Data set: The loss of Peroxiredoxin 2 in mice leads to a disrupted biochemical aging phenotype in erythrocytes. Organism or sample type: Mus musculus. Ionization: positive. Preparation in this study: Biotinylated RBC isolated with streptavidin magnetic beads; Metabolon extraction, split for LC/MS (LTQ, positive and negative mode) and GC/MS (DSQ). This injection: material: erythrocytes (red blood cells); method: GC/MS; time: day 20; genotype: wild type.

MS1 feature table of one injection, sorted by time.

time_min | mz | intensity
15.09 | 251.1 | 7.3e4
15.10 | 279.9 | 7.5e4
15.11 | 266.2 | 9.2e4
15.11 | 203.4 | 7.7e4
15.11 | 95.6 | 1.3e5
15.11 | 134.1 | 6.6e4
15.12 | 401.1 | 9.2e4
15.12 | 76.8 | 6.9e4
15.12 | 219.1 | 6.3e4
15.13 | 343.1 | 1.4e5
15.13 | 284.3 | 8.6e4
15.14 | 149.1 | 1.1e5
15.14 | 210.1 | 6.3e4
15.15 | 190.3 | 9.5e4
15.15 | 355.1 | 1.3e5
15.15 | 415.1 | 7.4e4
15.16 | 131.1 | 8.6e4
15.16 | 220.6 | 7.7e4
15.17 | 265.1 | 1.3e5
15.17 | 429.1 | 1.6e5
15.17 | 135.1 | 1.2e5
15.17 | 177.1 | 1.2e5
15.17 | 356.2 | 9.5e4
15.17 | 132.1 | 8.1e4
15.17 | 325.8 | 6.7e4
15.18 | 249.1 | 9.3e4
15.18 | 328.0 | 8.1e4
15.18 | 145.8 | 6.6e4
15.18 | 103.0 | 5.9e4
15.19 | 95.3 | 1.1e5
15.19 | 279.0 | 7.0e4
15.19 | 203.2 | 6.3e4
15.19 | 119.2 | 8.2e4
15.19 | 134.2 | 9.1e4
15.20 | 146.4 | 2.1e5
15.20 | 205.9 | 1.9e5
15.20 | 205.0 | 1.3e5
15.20 | 220.4 | 6.1e4
15.21 | 295.1 | 9.2e4
15.21 | 54.8 | 7.0e4
